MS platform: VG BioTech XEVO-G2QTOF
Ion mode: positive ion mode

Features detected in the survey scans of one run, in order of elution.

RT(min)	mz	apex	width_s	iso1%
2.93	515.197	4.9e2	7	40
2.93	611.157	4.5e2	5	-
2.93	183.067	3.2e2	8	-
2.93	182.985	2.4e2	18	-
2.93	201.165	2.2e2	5	-
2.93	167.071	2.1e2	7	-
2.93	147.120	1.4e2	10	-
2.98	323.124	3.4e2	9	-
2.98	362.122	1.9e2	4	-
2.98	227.165	1.9e2	7	-
2.99	165.090	4.6e2	4	-
2.99	207.138	3.6e2	4	-
2.99	219.175	2.6e2	11	-
2.99	213.110	2.0e2	4	-
2.99	153.055	1.5e2	11	-
2.99	369.107	1.5e2	3	-
3.01	544.209	8.4e2	9	-
3.01	517.136	5.8e2	4	-
3.01	514.200	4.1e2	2	-
3.01	330.143	2.1e2	4	-
3.01	210.076	2.0e2	8	-
3.01	531.135	1.9e2	10	-
3.01	225.148	7.5e2	5	-
3.01	387.202	6.8e2	2	-
3.01	176.069	3.7e2	4	-
3.01	693.217	3.4e2	5	-
3.01	153.093	2.0e2	4	-
3.01	241.143	1.5e2	8	-
3.01	171.994	1.5e2	3	-
3.01	163.147	1.4e2	8	-
3.01	111.020	1.4e2	17	-
3.01	167.110	1.3e2	12	-
3.02	675.192	4.0e2	8	-
3.02	515.112	3.6e2	9	-
3.02	579.213	2.8e2	10	-
3.02	471.123	2.3e2	2	-
3.02	330.130	1.5e2	4	-
3.03	443.228	5.2e2	4	-
3.03	197.080	4.6e2	4	-
3.03	156.100	2.8e2	6	-
3.03	201.161	2.4e2	3	-
3.03	598.184	2.3e2	10	-
3.03	521.210	2.1e2	4	-
3.03	622.274	1.5e2	4	-
3.03	705.206	1.3e2	12	-
3.03	169.124	1.3e2	16	-
3.04	891.492	5.8e2	7	-
3.04	447.119	3.0e2	19	-
3.04	130.157	2.6e2	4	-
3.04	171.102	1.5e2	12	-
3.04	121.102	1.4e2	8	-
3.06	165.055	5.9e2	7	-
3.06	301.039	2.9e2	15	-
3.06	761.243	2.2e2	10	-
3.06	707.204	1.4e2	4	-
3.08	191.144	8.7e2	7	-
3.08	173.133	8.5e2	8	-
3.08	144.080	3.7e2	6	-
3.08	127.074	3.3e2	8	-
3.08	499.203	2.9e2	8	-
3.08	406.204	2.9e2	6	-
3.08	659.159	1.9e2	10	-
3.08	207.101	1.5e2	7	-
3.12	181.049	5.2e2	8	-
3.12	658.146	2.4e2	8	-
3.12	179.036	2.4e2	6	-
3.12	183.067	2.1e2	11	-
3.12	158.007	2.1e2	10	-
3.12	207.098	2.1e2	20	-
3.12	125.095	1.9e2	8	-
3.12	193.141	1.4e2	9	-
3.14	450.111	8.5e2	9	-
3.14	675.204	3.1e2	12	-
3.14	130.008	2.4e2	3	-
3.14	427.166	2.4e2	8	-
3.14	295.096	2.2e2	9	-
3.14	433.149	1.2e2	10	-
3.15	426.233	8.6e2	7	-
3.15	211.096	8.5e2	5	-
3.15	361.093	4.5e2	16	-
3.15	235.171	2.7e2	11	-
3.15	109.101	2.1e2	5	-
3.15	179.105	1.9e2	9	-
3.15	596.157	1.7e2	5	-
3.15	761.218	1.5e2	12	-
3.15	499.187	1.3e2	13	-
3.17	335.122	4.4e2	4	-
3.17	402.181	4.1e2	10	-
3.17	197.116	3.9e2	4	-
3.17	705.193	3.7e2	10	-
3.17	466.135	1.3e2	4	-
3.19	472.239	7.6e2	12	-
3.19	227.165	6.9e2	5	-
3.19	362.123	5.4e2	5	-
3.19	209.156	5.4e2	6	-
3.19	153.088	2.5e2	10	-
3.20	145.028	7.1e2	6	-
3.20	158.963	4.4e2	9	-
3.20	339.108	2.8e2	9	-
3.20	658.159	2.0e2	15	-
